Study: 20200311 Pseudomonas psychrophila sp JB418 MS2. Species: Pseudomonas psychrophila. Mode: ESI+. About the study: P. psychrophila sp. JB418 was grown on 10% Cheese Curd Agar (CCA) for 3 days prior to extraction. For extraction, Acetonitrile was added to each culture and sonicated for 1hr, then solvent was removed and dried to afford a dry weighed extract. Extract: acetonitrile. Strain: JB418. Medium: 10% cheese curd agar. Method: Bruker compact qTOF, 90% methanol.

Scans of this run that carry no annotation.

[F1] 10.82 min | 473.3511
145.9660 29
146.0004 32
146.9912 25
161.0084 27
172.1157 489
173.1262 59
174.1452 30
176.9896 25
185.9969 40
187.9737 38
188.0121 40
191.9770 85
202.0239 30
204.0090 123
205.9836 43
209.9808 34
212.0579 29
216.0070 33
216.0472 28
222.0181 35
226.0512 31
226.0767 49
262.0114 80
282.1234 39
283.1343 43
414.1951 27
471.3665 605
473.3461 999

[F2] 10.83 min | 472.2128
145.9679 298
158.0094 264
159.9850 183
160.0123 217
160.9963 164
170.9974 205
172.1169 999
175.1136 161
178.0018 223
184.9456 183
185.9959 242
187.9691 217
188.8150 152
188.9895 189
191.9723 199
192.9812 230
202.0302 192
204.0160 307
216.0094 242
236.0623 177
242.0971 208
262.0143 288
280.0797 161
282.1308 531
306.1658 161
318.1506 155
357.8952 168
452.3091 205

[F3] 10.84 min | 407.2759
145.1040 41
149.0289 224
150.0908 39
151.0325 39
153.0053 42
159.9553 37
163.0274 51
165.0204 999
167.0409 40
175.0377 48
182.9083 50
184.1133 45
189.0072 65
204.1838 61
213.9003 56
230.0266 40
265.1666 42
266.1139 64
271.8342 41
276.0445 39
279.0931 41
283.0447 41
293.1349 82
307.7620 48
322.2420 43
347.1544 40
405.2638 479
405.3187 132

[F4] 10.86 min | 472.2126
160.0012 65
170.0037 65
172.0150 58
172.1171 999
173.0305 53
173.1244 66
182.0288 53
186.0031 102
191.0201 51
191.9674 141
200.8057 65
204.0015 73
209.9883 73
222.0197 161
223.9966 72
232.0041 78
240.0777 83
260.1701 65
262.0288 68
264.9846 66
268.0337 53
282.1268 70
283.1292 51
286.0423 59
287.0431 55
314.9716 74
317.1678 64
425.2595 51

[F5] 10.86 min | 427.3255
155.0078 260
160.0057 227
161.9883 223
163.0145 204
167.1084 611
170.0155 197
171.0068 237
173.9971 214
176.0088 253
183.0323 233
188.0166 240
189.0156 759
189.0426 299
190.0169 230
198.0487 227
199.1737 279
201.0113 194
203.0327 194
239.1068 253
269.0912 201
281.1246 197
287.7953 201
300.8008 194
301.1428 631
309.2836 220
311.2962 539
315.1172 999
425.2979 197

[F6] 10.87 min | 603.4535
163.0403 65
177.0127 45
177.0989 45
184.0053 67
204.8334 50
206.9734 48
211.7974 52
212.9088 58
213.9130 46
231.0493 55
241.1499 49
252.1346 55
292.9004 66
306.9909 58
320.2592 58
329.1817 47
339.6683 46
343.2241 60
344.1891 57
345.1667 48
349.8213 46
355.3182 53
361.8402 52
374.2042 71
386.8914 47
398.3955 49
449.9799 46
603.4455 999

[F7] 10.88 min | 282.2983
149.1333 999
151.0968 308
170.1900 333
171.8655 567
172.1870 493
174.0016 370
177.1930 376
186.1788 321
189.8776 389
190.8808 647
199.0239 407
200.8639 407
202.8687 407
208.8871 506
210.8816 364
216.8751 308
226.8945 382
238.2639 327
238.8851 389
238.9206 327
240.2692 919
240.2958 549
241.2625 567
241.2874 407
242.2402 567
253.8889 382
253.9302 327
267.0620 308

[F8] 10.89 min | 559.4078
167.0938 496
178.0768 871
181.0466 456
200.0286 655
203.0133 448
215.0784 600
247.2405 464
257.0936 512
260.0409 544
282.2832 655
318.2451 999
322.2784 448
334.1974 488
349.8037 496
424.7279 807
430.2708 464
486.4492 456
489.3191 464
557.5402 584

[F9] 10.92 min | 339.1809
151.0209 232
155.0167 276
159.9841 337
166.1629 276
170.8639 226
185.0006 232
197.0725 270
201.0021 364
203.0267 259
209.1912 248
211.1581 309
213.0430 226
223.0233 298
227.0014 265
227.1313 243
227.1917 221
228.1912 221
249.9776 237
252.9525 315
256.0891 259
265.2088 248
296.3053 442
302.2088 254
303.3036 436
320.3085 237
321.3224 784
337.1060 293
337.2548 999

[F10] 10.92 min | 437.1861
145.0202 513
149.0285 972
150.1505 756
152.9928 567
157.0853 634
166.0064 769
169.0346 526
173.0306 513
174.9927 796
176.9574 675
179.0490 567
184.0262 756
222.9400 702
223.0736 513
229.9310 580
233.2243 554
239.7515 661
250.1479 554
259.1229 702
262.9240 540
268.1141 648
298.3707 715
303.1182 526
307.1854 837
327.0892 688
334.9949 594
337.9893 580
435.2254 999

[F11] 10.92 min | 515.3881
149.0161 87
159.9873 71
174.1319 84
188.9966 68
218.8713 84
228.2337 135
231.2566 81
232.0463 89
239.0961 83
240.9629 69
256.2623 364
257.2630 397
257.2929 74
258.2794 78
260.1681 116
263.7975 75
283.2628 287
284.2611 437
284.3204 72
311.2967 224
359.1116 69
363.7864 74
368.2306 71
450.1155 78
479.4016 72
513.3515 81
513.5137 329
515.3909 999

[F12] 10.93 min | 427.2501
150.9863 231
152.9858 313
167.1008 544
171.0322 304
172.0082 236
173.0076 223
178.1414 214
185.1068 223
186.0268 223
186.0473 214
186.9884 210
189.0190 999
204.1757 287
221.0651 240
234.0644 214
266.1375 244
294.3172 201
301.1425 429
301.1782 373
311.2958 707
315.1224 815
316.1214 463
346.1691 219
347.2569 253
366.1971 210
384.2607 214
395.3228 321
425.2869 244

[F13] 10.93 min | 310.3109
145.0164 79
151.1203 76
156.1454 87
158.9592 98
161.0981 999
161.1278 229
162.0978 79
165.9780 74
172.0120 93
174.9034 89
175.9076 104
176.9948 89
177.1781 81
178.9764 76
180.0447 98
180.1547 114
185.1289 140
185.1535 115
186.8740 91
189.0719 106
200.8978 78
203.9982 104
212.8654 93
225.9028 83
251.8778 76
268.2921 125
270.2831 410
293.2949 151

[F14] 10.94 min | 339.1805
153.1282 413
157.0876 351
164.8835 345
165.1641 317
167.1806 338
173.0265 338
174.0179 413
175.0128 331
177.0209 386
203.0487 386
206.2036 317
215.9761 400
219.2095 482
225.1135 365
233.2306 572
235.1058 372
247.2434 544
254.2460 607
255.2533 420
280.2821 358
296.2824 579
303.3041 999
304.3028 345
304.3264 482
321.3061 737
321.3376 482
322.3145 531
337.2487 937

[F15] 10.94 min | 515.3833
159.0040 213
173.1217 182
174.9031 123
194.1277 143
198.9931 151
211.0201 120
228.2247 185
236.1068 126
238.1047 255
256.2623 999
256.3109 162
257.2637 445
281.0439 218
283.2623 571
284.2653 531
285.2839 123
309.3080 157
312.3000 168
313.2813 238
318.8007 123
367.0203 123
381.7854 120
391.2567 134
439.2068 126
444.8435 131
463.3632 131
512.5177 151
513.5147 576

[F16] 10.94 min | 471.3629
145.9724 49
172.1179 999
173.1233 90
174.1293 59
178.9847 44
180.0228 46
188.1287 48
213.1601 49
214.2306 61
216.9923 48
219.1411 45
230.8156 52
240.0450 48
243.0051 57
254.9807 55
264.8527 60
267.7981 46
269.1054 61
273.1274 49
285.2158 62
288.1504 45
307.9395 46
313.0078 44
326.1599 44
345.0939 52
422.7385 44
467.7982 45
469.3541 138

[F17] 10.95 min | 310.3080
146.0074 89
146.0792 384
147.0621 94
149.1315 123
156.8884 201
161.1006 999
162.0989 188
163.0088 98
163.1442 136
164.8803 94
167.1422 201
177.1193 110
181.0214 154
186.8832 136
191.1854 110
195.9741 92
202.8476 110
202.8763 92
205.0992 139
206.0815 123
212.2444 132
214.0360 130
226.2489 163
268.2950 96
270.2782 438
271.2795 226
284.0246 94
294.3391 118

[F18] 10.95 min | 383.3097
144.9571 59
144.9813 86
152.9955 116
155.1045 59
155.9933 57
160.9850 78
161.9889 75
162.0535 64
174.0016 65
174.9941 73
177.0146 60
186.9861 64
189.0169 57
191.0018 84
192.0064 63
197.0609 84
201.0417 57
204.8135 62
213.1278 69
220.0717 79
229.2737 65
231.0142 64
237.0515 58
251.0691 67
271.9125 62
282.2779 75
297.2742 58
383.3141 999

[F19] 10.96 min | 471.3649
147.0201 41
153.0366 46
165.0664 35
172.1165 659
174.1070 48
176.0718 38
191.9632 40
195.1333 43
199.0312 36
207.0654 37
208.9423 35
215.1290 39
234.9744 37
244.8491 39
268.0512 39
289.0351 44
301.1096 45
312.2965 36
316.2193 39
316.2443 43
321.1184 50
339.3266 36
343.9814 36
350.1943 47
360.9998 39
469.3245 62
469.3655 68
471.3666 999

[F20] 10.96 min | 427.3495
152.9836 306
155.0115 388
155.0973 300
155.9994 300
158.9694 360
167.1136 338
168.9937 311
181.0185 267
183.9929 333
185.9899 284
188.0254 524
189.0171 889
190.0888 273
230.9251 420
231.0187 267
240.0234 284
251.0709 355
259.1031 289
263.1497 278
284.8920 338
287.0986 306
301.1446 792
301.2434 289
309.2861 546
311.2982 999
315.1360 731
317.1342 317
425.2777 267

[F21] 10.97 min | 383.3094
150.9426 34
166.0384 38
170.0099 41
170.9975 56
173.9728 40
176.9845 71
178.9379 28
182.0702 48
188.0201 28
191.0070 30
192.1820 38
199.0140 55
199.0311 39
201.9757 38
208.1299 30
208.9333 29
210.0439 51
215.0965 30
215.9109 32
257.0426 36
281.0959 52
289.1735 36
324.3687 32
334.8484 33
335.1508 33
338.2964 32
339.1462 33
383.3130 999

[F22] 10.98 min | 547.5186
160.9808 69
166.9747 64
167.0401 64
198.0624 69
198.8760 68
201.1307 79
209.1258 67
219.9656 81
230.0135 83
233.1134 62
243.0619 62
264.1917 62
276.8883 71
283.9760 62
291.8246 101
297.2391 68
302.0394 85
318.7654 76
341.1934 133
402.8096 68
409.3887 124
472.4185 74
474.4278 524
475.4494 150
513.3127 88
545.3187 86
545.4047 999
547.5228 679

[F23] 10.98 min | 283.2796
149.1365 506
151.0240 204
156.1478 261
163.1494 285
167.1466 241
170.1583 334
170.1816 208
172.1756 257
174.1138 245
191.1760 290
192.8784 342
198.2212 241
200.1974 277
202.8730 241
203.8731 444
204.8933 265
206.9171 228
207.8829 216
210.8836 391
215.8905 265
224.8871 212
230.8779 253
233.8990 538
238.8888 322
240.2698 999
241.2617 249
242.2514 277
264.2710 232

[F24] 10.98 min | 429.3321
150.0081 130
155.0066 85
158.9608 98
167.0988 107
171.0062 101
172.1164 116
175.9999 119
186.0246 133
189.0170 259
190.0095 107
197.0681 78
211.1656 116
222.2501 79
251.0256 79
257.0700 82
301.1345 132
304.8952 104
309.2681 123
311.2956 779
312.2965 138
315.1257 186
336.1989 91
341.2458 81
383.4729 115
397.0479 93
427.2383 133
427.3362 999
427.4141 164

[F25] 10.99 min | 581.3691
277.2170 53
349.1748 42
448.1809 55
454.3494 38
551.3234 42
581.3666 999

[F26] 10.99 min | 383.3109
144.9475 23
153.0272 23
163.1474 16
168.0359 27
173.0131 24
176.9848 14
177.0252 20
179.0005 14
185.0203 14
187.0130 45
188.0210 20
191.0209 14
199.0285 20
201.0291 18
204.9411 16
211.9005 19
243.1229 16
251.0696 21
257.8928 15
267.9396 14
268.2510 16
269.0813 15
285.7694 16
290.1901 14
296.3247 15
310.3036 15
324.3479 16
383.3113 999

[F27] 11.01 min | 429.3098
152.9797 22
167.1048 38
168.1034 21
173.0085 20
174.9984 23
189.0171 48
195.0895 17
301.1526 24
311.2954 176
312.3035 49
315.1154 37
354.1845 17
427.2314 27
427.3330 171
427.4342 19
429.3159 999

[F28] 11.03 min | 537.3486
172.8718 413
180.8936 201
189.0029 284
190.8860 536
200.8004 270
201.1306 205
208.8742 234
218.8784 234
229.8025 241
237.1395 230
244.7958 244
246.8131 255
256.2624 999
256.8077 209
282.2840 492
283.2674 464
284.3104 266
285.2374 305
311.2961 722
318.8027 654
333.9823 205
336.8062 309
337.8270 223
363.7990 607
381.8000 288
408.7854 582
426.7957 543
453.7929 273

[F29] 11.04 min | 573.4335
155.0067 55
168.1281 53
177.1134 65
182.1155 53
216.0582 61
241.1460 53
277.2141 71
413.3631 61
473.3478 55
478.3339 56
571.2831 82
571.4221 53
571.4689 63
573.4357 999

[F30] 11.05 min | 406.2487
153.0714 8
165.0713 20
165.0927 6
167.0843 10
177.0662 5
178.0786 39
179.0858 22
180.0831 40
180.1260 6
181.0898 35
182.0959 6
193.0939 6
194.0981 19
195.1146 12
196.1126 163
197.1158 25
210.1293 7
211.1401 6
390.2210 51
391.2211 14
406.2531 999

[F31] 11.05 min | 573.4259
153.0519 62
163.9852 57
165.0969 55
169.0189 63
175.9978 57
179.0008 59
186.0837 63
195.9262 57
213.0803 63
233.1802 64
266.1748 62
277.2234 118
287.0689 57
287.9491 55
335.1603 69
340.9903 61
352.6910 58
359.1921 57
389.2491 57
434.4041 63
437.1824 69
454.3109 91
497.0862 57
500.4678 102
538.3516 57
559.3381 71
571.3709 62
573.4301 999

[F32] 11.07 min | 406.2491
152.0644 9
153.0732 10
165.0740 14
167.0882 8
177.0670 5
178.0797 41
179.0860 16
180.0811 63
181.0880 38
193.0924 6
194.0972 14
195.1033 8
196.1131 176
197.1172 29
210.1265 6
211.1365 8
390.2195 33
391.2243 17
406.2518 999

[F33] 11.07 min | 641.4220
184.0162 365
184.0770 399
199.0098 291
201.9246 468
219.9281 285
225.0310 297
260.0652 320
270.8726 280
283.2640 668
296.8290 308
301.1906 291
309.7683 285
311.2877 377
312.3231 280
329.9123 297
343.0415 297
345.2638 285
348.2199 280
365.0978 280
371.2512 308
401.9278 297
409.2622 405
447.2898 411
447.3448 280
527.3426 291
597.2677 291
639.4099 548
639.4426 999

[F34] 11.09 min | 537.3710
172.8632 507
173.8698 403
190.8749 279
217.8070 300
236.9109 240
240.9023 214
246.8061 451
256.2626 729
273.7951 210
273.8492 210
282.2739 442
283.2595 462
284.2909 987
291.8037 199
299.2937 267
311.2919 561
318.7926 548
319.7958 261
336.7968 276
336.8244 240
363.7867 691
379.7855 231
381.7917 359
381.8423 199
382.8137 199
408.7878 999
409.7892 210
426.7850 249

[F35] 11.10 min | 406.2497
152.0621 13
153.0717 17
155.0988 7
165.0735 27
166.0709 12
167.0856 23
168.0837 7
178.0804 65
178.1063 25
179.0861 63
180.0810 100
181.0886 81
182.0849 11
183.1193 12
193.0882 9
194.0973 22
195.0972 15
196.1144 197
197.1142 47
210.1328 11
211.1342 14
281.1334 8
288.1674 9
298.1727 7
390.2109 28
391.2554 23
400.3658 7
406.2526 999

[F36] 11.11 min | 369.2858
156.0204 60
158.1062 110
160.9774 55
171.0060 76
172.0226 95
194.1171 59
199.0023 61
199.0160 78
215.1584 71
253.0678 61
324.3272 999
325.1671 54
325.3281 92
325.3623 72
339.2473 59

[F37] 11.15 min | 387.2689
172.1193 67
211.9331 81
218.0512 45
245.0202 31
267.1238 35
385.2939 999
385.3466 125

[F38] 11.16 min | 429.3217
147.1358 26
154.9916 17
157.0120 25
167.1076 19
167.9074 17
171.9980 17
184.0961 23
199.0363 19
203.0294 19
204.9959 20
213.0823 18
231.0431 19
263.0180 23
301.1451 17
309.2683 23
309.3003 29
311.2982 104
312.2915 42
312.3191 18
315.1162 45
317.1438 34
343.9842 19
381.2092 20
412.4537 19
427.2402 53
427.3374 36
427.4052 18
429.3184 999

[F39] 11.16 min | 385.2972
145.9838 74
148.0118 57
152.9719 101
163.0808 68
177.0546 74
178.0878 61
178.9712 58
184.0308 62
188.0212 57
200.8904 63
201.9381 154
205.0485 56
206.0347 62
211.9308 68
213.0103 59
213.9334 63
218.9507 68
294.3276 75
300.1484 75
303.1739 65
308.8704 67
311.1677 65
311.8119 74
321.7996 81
324.3246 76
381.0632 57
383.3021 132
385.2920 999

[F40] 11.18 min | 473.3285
172.1175 999
173.1192 128
174.1076 71
191.0345 43
225.0461 53
302.2417 44
316.2188 46
353.2084 42
413.2902 44
471.3640 275

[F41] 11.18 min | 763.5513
161.9887 48
164.0070 65
172.1208 56
184.0740 999
185.0776 143
243.0690 45
256.9403 49
273.8317 59
320.2528 47
387.0090 44
447.3911 42
486.9127 45
547.2528 44
761.6230 43
763.5604 492

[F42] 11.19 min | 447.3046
148.9867 711
159.0308 515
166.1068 515
176.9799 575
179.9543 726
187.0611 969
195.9315 575
199.0016 893
206.1177 545
207.8636 575
215.0851 620
238.0737 772
259.0389 666
274.9608 545
284.9670 560
299.0539 741
311.0935 515
316.0915 696
326.0942 575
345.8395 605
367.7986 848
374.8308 560
375.0320 711
403.1195 515
404.0583 636
406.2546 999
428.3533 605
445.2976 666

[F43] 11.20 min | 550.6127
167.1064 737
225.0641 666
247.2288 892
255.1638 702
298.3452 999
325.9723 749
347.1437 714
359.9937 678
419.2876 821
548.3984 737

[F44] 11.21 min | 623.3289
146.0741 232
155.0361 115
161.0983 995
196.0304 128
199.0360 350
199.1298 141
213.0704 137
217.0420 128
230.9307 126
233.1913 156
277.2135 217
278.2277 143
283.2610 137
291.0931 417
292.0204 150
292.1229 174
317.1550 400
329.1738 248
349.1725 148
363.9452 126
365.9997 139
407.0914 124
437.2200 235
467.2139 302
468.2161 119
468.2497 117
621.3800 143
623.3349 999

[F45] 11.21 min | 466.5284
144.9976 693
148.1286 613
161.0565 573
169.0068 573
175.9854 586
182.1276 559
183.0698 586
184.0130 786
191.0346 652
202.8510 666
207.0347 639
212.0555 733
212.2476 999
215.0771 599
219.0347 599
255.8486 586
262.1356 652
267.8956 599
284.1235 772
285.0819 586
291.0103 573
300.0886 733
310.0430 652
321.2790 693
325.2064 652
413.8009 866
431.9126 626
464.3241 879

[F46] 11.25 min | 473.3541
172.1159 999
172.1703 46
173.1193 202
196.1029 62
286.0285 62
287.1544 58
288.0320 87
401.2191 50
471.0988 46
471.3593 203

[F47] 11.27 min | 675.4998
147.9544 30
148.0691 32
172.0007 31
184.0719 191
184.1861 37
185.0757 29
233.0641 33
236.9449 31
240.9390 35
263.1248 29
314.2770 41
336.9894 36
350.2013 31
371.2853 41
382.0998 37
383.2062 53
383.3082 40
421.1977 31
428.3116 32
438.2618 31
439.1233 31
449.9802 35
466.2080 29
468.1084 62
504.2303 34
524.0801 36
606.5663 29
675.5056 999

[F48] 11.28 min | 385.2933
152.9959 36
163.0029 36
167.0337 49
172.1113 72
174.0082 50
184.0081 37
184.0299 86
189.0297 87
201.9556 51
208.0809 41
211.9371 57
214.1732 40
215.1400 43
217.9713 61
243.0659 64
246.9557 44
256.0871 78
262.0590 39
271.0521 47
278.2758 42
297.2534 51
300.1039 38
320.1905 57
324.3143 54
324.3535 101
383.3062 80
383.3482 54
385.2921 999

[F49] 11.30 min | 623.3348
146.0732 467
177.1229 467
180.1041 434
184.0791 500
193.0886 401
207.9672 401
225.0913 622
226.1086 409
234.2025 459
255.0450 532
277.2146 434
291.0989 901
292.1010 721
304.2248 459
311.3022 819
317.1534 999
355.2180 606
355.2657 426
374.2499 409
384.3663 434
460.1336 459
467.2153 860
473.2488 418
514.0828 524
529.3075 426
603.3765 409
621.0490 492
621.4464 639

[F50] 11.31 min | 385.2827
147.1116 357
150.1831 357
153.9834 610
155.9873 397
166.0193 587
170.9954 380
172.0231 618
172.1153 705
172.1376 380
178.9875 587
183.0432 373
184.0243 729
189.1690 365
200.0062 380
201.9411 944
204.0364 507
210.0369 373
219.2430 412
229.0276 428
229.0743 404
229.1081 388
235.9115 516
297.2054 484
324.3373 999
325.3537 388
370.2024 373
383.3179 753
383.4466 397

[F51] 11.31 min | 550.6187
150.9849 566
170.0188 602
170.1115 999
181.0197 614
184.0374 698
193.8915 650
239.9561 566
247.2334 602
249.0551 674
296.3313 927
298.3601 746
299.3532 686
315.1123 566
320.9972 782
359.1269 590
384.2357 553
415.8669 746
468.0327 577
548.3486 758
